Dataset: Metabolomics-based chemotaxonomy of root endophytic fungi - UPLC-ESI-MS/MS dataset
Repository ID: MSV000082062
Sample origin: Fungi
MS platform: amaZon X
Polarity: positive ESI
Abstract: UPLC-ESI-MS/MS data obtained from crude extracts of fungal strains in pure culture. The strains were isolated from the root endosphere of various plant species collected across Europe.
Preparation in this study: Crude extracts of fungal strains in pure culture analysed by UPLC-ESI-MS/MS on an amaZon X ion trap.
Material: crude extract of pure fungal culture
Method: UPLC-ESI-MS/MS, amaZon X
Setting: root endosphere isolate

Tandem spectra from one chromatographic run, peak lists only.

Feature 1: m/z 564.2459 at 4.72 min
548.2975:100  547.8818:20  547.1759:58  546.0751:26  545.0842:21  528.0887:9  516.8080:9  503.0767:10  501.9714:16  500.0087:12  491.0530:12  440.7743:9  435.2848:46  352.9387:8  322.1539:42  320.0857:28  318.9720:15  302.0297:9

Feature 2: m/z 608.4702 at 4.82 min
592.2146:32  591.2585:100  590.1191:45  573.1728:17  572.9668:19  570.9649:17  564.8924:19  564.2172:21  558.6542:17  545.8144:19  526.9827:19  510.8804:19  415.1160:19  318.9663:22  312.0409:46  309.9711:18  309.1802:17  177.0843:22

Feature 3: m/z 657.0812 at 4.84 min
640.0692:35  639.0812:100  622.1185:7  621.1097:21  504.0805:8  487.0985:8  486.0848:18

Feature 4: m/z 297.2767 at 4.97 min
280.0401:19  279.0092:100  278.0180:4  265.9778:4  265.0286:38  261.0380:10  246.9738:10  233.0528:4  180.0214:24  177.0201:6

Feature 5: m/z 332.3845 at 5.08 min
314.0971:27  313.7783:5  313.2245:5  312.9555:4  297.1409:10  296.0935:68  266.0092:6  214.0279:22  198.0349:7  196.0227:9  181.0614:11  180.0373:100

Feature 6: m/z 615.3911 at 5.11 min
598.8237:7  598.0767:6  597.1118:6  596.8313:11  595.9400:18  578.9510:6  460.1107:7  410.9196:5  377.0797:10  370.9913:6  354.1161:14  334.9378:7  326.9563:6  320.0975:65  318.9981:100  317.1295:9  305.0528:6  286.9994:8

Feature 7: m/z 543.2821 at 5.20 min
483.0807:9  399.0868:16  398.0556:100  338.0272:16  253.0121:6

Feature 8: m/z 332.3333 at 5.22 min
314.0323:12  313.1607:9  297.0751:16  296.0740:100  214.0381:5  180.0474:6

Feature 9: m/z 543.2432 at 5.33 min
484.1187:5  483.0810:13  399.0483:18  398.0742:100  338.0779:13  320.1081:5  253.0221:4

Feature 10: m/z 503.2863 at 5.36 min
485.9692:5  485.1143:9  484.1371:10  476.1412:13  475.1142:45  461.1573:21  455.8862:7  444.1408:14  443.1207:57  377.0712:7  376.0730:23  359.1194:12  358.0742:100  351.0303:8  324.9481:8  323.9243:19  316.0443:6  231.0637:6

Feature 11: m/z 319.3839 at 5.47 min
300.9953:17  290.1405:4  287.9624:14  286.9604:100

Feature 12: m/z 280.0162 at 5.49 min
264.9944:10  261.9809:5  261.0228:34  248.0032:10  247.0125:26  229.9925:7  220.0067:6  219.0036:92  208.0306:6  205.0046:9  182.0359:18  180.0408:100  177.9705:4  153.0355:11

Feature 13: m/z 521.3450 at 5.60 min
504.0784:21  503.1061:100  475.1294:4  443.0670:5  359.0540:5  358.0700:19

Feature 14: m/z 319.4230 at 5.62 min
301.9869:11  301.0684:11  300.9020:9  290.0385:100  287.9661:5  287.1729:6  286.9392:30  272.0299:16  266.0845:6  263.1175:6  234.1159:10  189.8931:8  180.9904:8  176.0200:7  175.1143:6  161.9517:17  161.0354:13  146.0531:7

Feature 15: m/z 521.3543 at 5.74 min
505.1387:6  504.0865:27  503.1183:100  502.1349:8  487.0672:5  476.0580:5  475.1820:10  474.1949:5  461.1459:7  443.1170:6  359.0272:6  358.0836:7  297.7723:4

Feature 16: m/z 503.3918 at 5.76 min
487.2334:16  486.0760:35  485.0877:50  484.0185:100  477.2830:9  475.1612:41  467.1921:9  461.1375:10  443.9833:16  443.1223:32  378.0227:24  373.9631:8  359.1579:13  358.1247:76  351.9880:8  343.2304:10  317.9822:23  290.9554:11

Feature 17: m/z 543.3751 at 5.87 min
483.1220:9  400.1551:4  399.0829:15  398.0800:100  338.0604:11  253.0372:13

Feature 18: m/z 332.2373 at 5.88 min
314.0540:17  313.3889:7  313.1241:6  296.1172:21  286.0931:37  285.0695:100  267.0864:12  216.0422:16  214.0581:18  169.0484:7

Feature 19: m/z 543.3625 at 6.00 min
527.2391:4  526.1572:9  525.0586:15  524.1542:11  506.0785:6  484.2510:4  483.1949:4  482.9200:6  408.1035:5  399.8382:5  399.0817:11  398.0968:100  385.0218:4  338.0832:12  320.0689:6  317.0472:4  253.0119:17

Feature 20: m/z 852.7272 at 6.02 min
708.2830:10  707.3779:38  706.3506:100  399.3067:7  398.2953:17  380.4177:6

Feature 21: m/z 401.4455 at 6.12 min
384.1687:15  383.1856:100  366.1989:14  365.1781:37  355.1806:8  353.1856:6  347.1927:10  343.1790:14  338.1998:6  337.2733:14  325.2037:7  297.1096:8  265.2008:5  217.0897:6  213.0865:6  189.1124:5  171.0500:5  145.1038:6

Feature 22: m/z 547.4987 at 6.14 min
462.0325:7  460.0734:10  421.9913:31  421.0153:14  420.0027:100  362.0303:10  359.9878:24  292.8741:6  232.9115:5

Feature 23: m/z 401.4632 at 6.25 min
384.2003:28  383.1982:100  366.1930:10  365.1893:58  355.2327:8  347.1530:16  337.2036:20  319.1219:12  271.0882:9  263.0984:11  253.1924:7  241.0666:7  231.1053:8  227.1512:12  213.0691:16  211.0485:9  201.1126:11  199.0943:11

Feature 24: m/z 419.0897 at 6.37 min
402.1927:24  401.1959:100  400.1722:16  399.1758:65  384.2093:15  383.2212:49  382.2580:7  381.1738:31  366.2305:6  365.2027:21  363.1978:9  355.1822:5  347.1414:4  319.1700:4  301.0895:5  225.1177:6  199.1511:5  191.0705:5

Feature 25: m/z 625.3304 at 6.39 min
608.1152:7  607.1990:10  606.8914:13  606.1608:13  596.0763:6  591.0675:7  564.9173:5  562.9815:6  561.9499:6  495.9651:5  489.0872:33  488.0766:100  487.0286:17  463.1111:5  462.1299:11  461.0065:8  392.9367:10  365.0746:6

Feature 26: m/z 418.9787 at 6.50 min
402.1978:9  401.2002:69  400.1757:23  399.1601:100  384.1970:8  383.1859:36  382.2538:15  381.2038:40  371.2431:5  365.2157:32  363.1801:9  353.1624:7  347.1587:6  337.2040:6  307.1197:6  289.1509:7  273.0622:6  203.1216:6

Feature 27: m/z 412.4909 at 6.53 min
397.1590:32  395.1559:100  394.0723:68  393.1649:97  389.2441:22  383.1639:25  377.1333:41  375.1341:60  370.0407:27  367.1455:28  364.0755:37  355.0640:26  336.0861:30  275.2894:23  271.9805:32  265.0168:23  231.0062:23  185.0871:22

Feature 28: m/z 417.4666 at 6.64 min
400.1658:53  399.1749:100  398.1330:45  389.1508:14  381.1646:59  380.1815:12  375.1089:14  372.1758:9  371.1187:23  363.1729:21  345.0294:10  344.8392:10  323.1511:9  317.0903:10  303.1360:11  301.1476:10  281.1084:11  274.9557:10

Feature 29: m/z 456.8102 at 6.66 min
439.2177:65  438.1841:30  437.1817:100  422.2745:11  421.1909:52  419.1671:27  404.1642:16  403.2390:49  385.1550:18  367.1640:23  333.1847:20  321.1446:14  283.1161:11  281.1346:23  279.0853:29  277.0911:13  252.0953:14  251.0592:66

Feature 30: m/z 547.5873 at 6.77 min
529.2692:7  422.0264:31  421.0055:20  419.9962:100  361.9580:11  360.9923:7  359.9868:29  299.9992:5  292.9789:5

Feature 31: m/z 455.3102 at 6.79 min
439.1814:27  438.1692:24  437.2029:100  436.1873:57  435.2255:31  421.2164:14  420.1400:14  419.1946:48  417.1890:14  407.2485:13  401.1134:18  354.1058:20  337.1121:13  336.0662:19  281.0713:27  280.0410:20  279.1304:22  253.0838:13

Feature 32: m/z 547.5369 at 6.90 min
530.1498:7  529.2036:11  528.2002:7  520.0833:4  488.9859:6  487.9774:4  487.0278:9  421.9717:33  420.9951:25  420.0202:100  401.9681:6  361.9883:8  360.9597:6  359.9643:33  341.9884:5  300.0008:5

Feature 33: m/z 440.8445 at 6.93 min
424.1960:16  423.2270:100  422.2043:16  421.2054:44  411.1452:8  406.0622:5  405.1926:6  404.1841:7  403.2029:8  393.0670:4  383.1662:4  377.0904:4  325.1808:4  315.1065:4  311.1228:7  265.0850:4  263.0745:4

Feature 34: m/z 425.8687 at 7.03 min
409.1035:19  408.1563:100  407.2165:20  406.1603:29  391.2144:5  390.1200:8  377.1572:15  376.0652:7  358.1297:9  340.1046:7  327.1578:5  326.1285:11  309.0204:7  308.0762:48  278.0869:7  276.0979:22  259.0798:6  258.0734:16

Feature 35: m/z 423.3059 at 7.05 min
406.2022:51  405.1869:100  404.1342:31  403.1796:27  393.1726:20  387.2544:25  386.1684:12  377.1312:45  375.1279:12  352.1464:14  335.2358:11  325.1798:15  317.1046:10  315.2246:12  311.1317:14  307.1160:15  283.1095:16  281.1104:18

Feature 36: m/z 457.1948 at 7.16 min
440.1810:36  439.1958:100  438.1929:26  437.1989:77  422.1888:16  421.2002:35  419.2154:39  403.2203:43  381.1723:17  333.1553:14  311.1295:14  305.1994:20  291.1440:17  289.0734:14  269.1898:29  263.1034:30  253.0915:20  211.0983:14

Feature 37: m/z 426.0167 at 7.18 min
418.4690:12  409.2486:44  408.1829:54  407.3168:14  407.1779:100  406.1888:58  390.1909:12  389.1459:29  381.2326:14  363.0742:18  337.0886:11  319.1769:12  308.1200:13  282.0878:13  281.0983:13  267.2026:22  239.0962:12  183.0245:10

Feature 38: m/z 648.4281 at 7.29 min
520.9911:8  519.9927:6  488.9192:5  453.9716:4  425.0218:5  393.9137:9  392.9776:37  391.8885:100  390.0003:4  375.9280:4  364.9530:24  361.9779:10  335.9169:8  334.9233:22  333.9191:5  307.9246:7  284.0786:6  263.8716:7

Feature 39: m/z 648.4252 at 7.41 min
630.1135:7  629.0972:10  617.1049:10  609.1786:7  588.2464:6  520.9946:6  519.9749:9  489.0059:10  441.0236:6  392.9142:37  391.9050:100  364.9242:29  362.9400:13  361.9346:13  334.9674:30  333.9550:9  311.9464:9  307.8603:7

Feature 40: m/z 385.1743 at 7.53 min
368.1725:16  367.2188:100  366.2028:14  365.1882:52  350.1656:5  349.2020:20  347.2689:6  339.1705:13  337.2026:10  321.2128:10  311.1219:5  271.1027:5  231.1244:8  203.1175:5  201.1125:5  199.1000:5  189.0453:5  149.1080:6

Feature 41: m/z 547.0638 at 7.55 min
530.1960:4  529.1273:7  527.9941:5  527.1802:7  483.1798:5  386.1921:24  385.2155:100  367.2394:16

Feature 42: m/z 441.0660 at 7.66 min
424.2449:16  423.2253:55  422.1526:14  421.2306:27  406.2315:20  405.2179:100  387.2366:52  363.2438:21  335.1389:22  317.1161:29  299.1648:11  292.1686:15  291.1238:56  289.1191:16  265.1543:17  237.0975:12  227.1362:20  199.0861:12

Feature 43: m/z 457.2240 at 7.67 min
441.2664:14  440.2266:39  439.2077:97  438.2242:32  437.2012:100  422.2133:27  421.2433:55  420.2666:12  419.2386:27  409.1971:13  403.1820:23  381.1841:12  371.1250:23  321.1911:14  289.1386:19  279.0833:14  275.1660:15  247.0308:15

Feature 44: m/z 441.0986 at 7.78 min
424.1960:28  423.2300:100  422.1772:28  421.2240:67  411.2235:10  406.2356:13  405.2264:69  403.1765:24  393.2172:15  387.2934:15  381.2299:12  335.1748:13  323.1324:12  309.1710:8  283.1247:10  269.0924:11  265.1425:10  211.0551:13

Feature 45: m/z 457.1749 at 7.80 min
440.2075:31  439.2239:100  438.2247:24  437.2115:77  422.1806:15  421.1968:52  420.2034:14  419.2710:16  403.2532:36  333.1244:18  321.1510:12  315.1969:12  289.0815:35  285.1748:21  279.1058:16  253.1257:20  241.0883:13  225.0839:23

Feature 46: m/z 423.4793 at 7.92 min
407.2487:18  406.1776:20  405.1873:61  403.2123:25  367.1462:13  365.1911:19  354.1405:28  353.1572:100  347.1700:11  341.1391:38  339.1625:11  335.1515:15  327.1275:28  325.1610:17  307.1806:12  299.0899:15  283.1773:20  281.1356:13

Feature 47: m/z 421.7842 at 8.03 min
405.2234:47  404.2022:54  403.2016:100  393.2073:13  385.2436:14  353.1022:13  352.1294:24  351.1125:64  339.0761:12  337.1616:17  333.1160:32  319.1689:16  293.0941:13  281.1498:13  279.1366:13  257.0514:48  245.0284:17  239.1331:12

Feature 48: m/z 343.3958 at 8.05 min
340.2405:4  327.2175:6  325.1725:13  324.2490:10  318.7407:8  308.0219:4  307.1680:5  295.1779:5  282.1297:6  273.0852:4  264.2734:5  241.0958:7  240.1720:100  237.0217:7  208.1777:7

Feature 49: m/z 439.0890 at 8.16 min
422.1759:16  421.1978:72  420.1536:25  419.2281:100  410.1893:47  409.2414:96  403.1468:18  401.2219:14  392.2100:18  391.1911:56  367.1305:16  353.1104:23  349.1447:21  339.1212:17  325.0982:13  323.1573:16  321.1041:12  283.1042:12

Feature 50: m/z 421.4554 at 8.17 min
405.2340:16  404.1524:15  403.2100:84  402.1768:24  385.1263:14  379.1437:11  351.0530:47  350.1104:14  347.1613:15  337.1811:11  335.2115:16  334.1043:11  333.1763:28  324.0611:13  323.1425:100  319.1754:20  307.1190:59  305.1402:11

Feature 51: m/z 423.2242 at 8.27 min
405.2697:100  403.2123:68  395.2299:22  385.1647:18  375.1062:23  369.0459:46  351.0446:44  347.1021:22  341.2716:15  339.1047:14  323.0950:17  309.0784:25  303.2719:17  295.1602:91  293.1411:17  281.0549:27  239.0676:21  223.0685:20

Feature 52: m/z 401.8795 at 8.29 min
385.2083:98  367.1890:100  357.2044:6  355.2429:6  349.2518:38  339.2061:14  337.1823:7  291.1842:6  267.1906:5  255.1088:7  217.0838:7  215.1642:8  213.0943:8  203.0911:8  201.1359:9  189.2245:6  187.1390:7  173.0945:6

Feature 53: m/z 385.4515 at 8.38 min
368.2643:20  367.2062:100  349.1374:29  339.1599:24  337.1992:21  321.1741:27  309.1182:21  271.1245:10  267.1755:10  259.0860:10  257.0806:14  249.0826:12  231.1150:16  217.1491:11  215.1606:17  199.1424:12  161.1324:14  135.1255:9

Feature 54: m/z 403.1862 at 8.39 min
386.1813:19  385.2034:100  368.2650:21  367.2017:62  350.2308:6  349.1994:18  339.2227:6  337.1802:9  321.2714:5  311.2071:4  289.0919:5  257.1136:8  255.1595:5  235.1112:5  215.0747:5  203.0448:4  201.0996:8  189.1220:7

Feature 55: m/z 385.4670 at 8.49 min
369.2624:9  368.1949:20  367.1779:100  350.2563:10  349.1938:37  339.1913:14  337.2347:11  321.2085:19  267.1456:9  241.0841:9  235.0940:11  231.0928:13  227.1389:9  217.0802:11  215.1131:20  213.0551:9  201.1312:14  149.1068:9

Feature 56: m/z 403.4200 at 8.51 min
386.1985:9  385.1939:100  368.2260:10  367.2386:65  349.1781:19  339.1910:5  337.1967:6  321.2344:5  307.2040:5  289.1536:5  225.1075:5  201.1475:5  189.0909:6  187.1237:4

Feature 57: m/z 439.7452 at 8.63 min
423.2195:69  422.2600:29  421.2080:96  420.1702:31  405.1894:30  403.2131:78  387.2631:55  323.1926:16  317.0993:21  305.1224:100  303.1050:17  299.1016:17  297.1436:24  291.1276:21  281.1366:17  263.1589:57  253.0966:65  249.1341:23

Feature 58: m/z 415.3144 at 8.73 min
397.0934:22  295.0593:37  279.0852:6  277.0497:5  247.0061:5  133.0737:22  126.9689:10  119.0790:100

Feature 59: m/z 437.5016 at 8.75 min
421.1695:89  420.1213:27  419.2584:46  418.2621:15  403.1904:23  401.2073:25  391.0610:18  390.1263:20  375.2103:35  373.2716:23  349.0572:16  315.1367:17  303.0347:100  291.1847:17  284.1439:18  267.0913:21  263.0780:17  241.1254:15

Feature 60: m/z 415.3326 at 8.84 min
398.1283:8  397.2054:47  396.0908:7  395.1127:5  351.0980:5  339.0704:4  294.9951:16  277.0341:14  265.1152:6  247.0436:7  133.0605:16  119.0961:100  117.0296:5

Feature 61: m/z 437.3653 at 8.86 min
421.1809:66  420.1811:21  419.1422:100  418.2425:22  417.2125:18  403.2193:36  401.1610:19  393.2062:40  323.1960:23  307.1819:18  295.1069:21  285.1315:22  284.1642:39  283.1118:56  281.1732:18  273.1641:26  267.1769:19  189.0224:16

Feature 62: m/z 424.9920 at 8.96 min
408.2627:18  407.2100:100  405.2665:29  390.1908:12  389.1937:46  355.1635:13  337.1624:32  327.1647:31  319.1469:31  311.1540:51  309.1810:20  293.1372:12  283.1514:15  281.0926:10  265.1204:12  225.1727:10  223.1017:10  173.0798:11

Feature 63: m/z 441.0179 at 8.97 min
424.2579:7  423.2108:16  422.1922:26  421.2031:90  405.2079:8  403.2495:6  333.1642:6  265.1819:4  257.0574:6  231.0790:7  230.0448:16  229.0755:100  193.1587:6

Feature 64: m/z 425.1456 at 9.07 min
408.2613:22  407.2239:100  406.2378:42  405.2319:99  387.2754:23  381.2055:25  377.2545:18  353.1345:21  337.2024:20  311.1602:17  299.1591:22  283.1378:26  281.1367:17  237.1015:26  231.1037:29  225.1311:38  191.1354:17  175.0984:21

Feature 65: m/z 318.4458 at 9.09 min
301.2380:15  300.2520:100  299.0980:7  283.2258:11  282.2347:56  265.2634:5  264.2515:6

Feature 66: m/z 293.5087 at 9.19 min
276.1163:14  275.1353:100  257.1721:24  239.1144:12  229.1210:13  215.1382:10  201.0565:5  183.0996:5  173.0899:8  165.1164:47  163.0959:14  155.0513:9  146.9905:5  138.0669:10  137.0338:94  109.1240:20  107.0721:10  105.1079:6

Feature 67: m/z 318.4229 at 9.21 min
303.0754:14  301.1385:20  300.3135:18  300.1793:99  299.1626:70  287.2123:11  282.2137:100  273.0919:8  271.9905:14  271.1278:19  270.2221:10  250.2866:18  235.2297:13  223.1778:8  173.1779:8  161.1468:11  156.0217:8  106.0531:12

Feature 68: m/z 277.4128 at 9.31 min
259.1777:100  241.1114:81  231.1248:24  221.1249:33  218.0999:19  217.1808:51  207.0715:66  195.1199:18  193.0361:19  189.0722:19  175.0776:25  171.1026:37  161.0848:19  153.0968:18  149.1007:30  147.0791:21  135.1067:17  121.0839:26

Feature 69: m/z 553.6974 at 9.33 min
536.3286:30  535.5042:14  535.3033:39  518.2820:20  517.3878:100  499.3363:51  439.4376:18  420.3383:15  401.4429:11  400.1860:17  399.2398:13  385.2689:18  375.2094:11  345.2100:12  331.3303:13  291.2406:10  277.1328:12  224.1009:16

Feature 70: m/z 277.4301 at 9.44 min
259.1481:94  241.1534:100  231.1456:28  221.1293:26  217.1766:52  207.1093:55  203.1208:14  193.0699:27  189.0830:26  175.1187:25  171.1016:25  163.1570:29  161.0888:17  159.0927:21  149.1451:26  147.0867:21  135.1113:21  121.1594:17

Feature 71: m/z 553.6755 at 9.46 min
537.1444:60  536.2878:87  535.2328:100  534.1295:98  529.2137:20  526.1566:21  517.3243:71  506.0579:40  491.1418:24  489.1059:22  479.2152:20  465.2340:19  464.1613:32  425.1725:32  411.1874:26  399.2078:21  275.1847:23  273.0450:33

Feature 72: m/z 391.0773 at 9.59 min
381.2092:16  373.1978:42  372.2212:23  371.2316:49  321.1486:14  320.1390:30  319.1123:100  305.1507:18  291.1182:28  266.1255:19  265.0861:55  263.0733:16  261.0731:14  249.1152:16  241.0672:18  225.0316:17  209.0675:17  199.1379:14

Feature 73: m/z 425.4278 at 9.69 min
408.2298:6  407.2469:19  390.2265:28  389.2323:100  320.1579:12  319.1495:24  307.1460:6  305.1091:16  294.1526:20  293.1564:55  277.1295:9  275.1704:12  265.1319:6  263.0848:6  251.1296:17  225.0773:8  211.0454:29  183.1072:14

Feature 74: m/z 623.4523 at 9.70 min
570.0469:15  569.0981:60  553.1306:10  552.1982:22  551.1379:65  528.6171:5  507.2398:6  496.1978:13  495.1898:67  478.1617:8  477.1833:53  441.1730:11  425.1236:4  424.2085:22  423.1534:100  405.1562:5  370.0475:9  369.0973:47
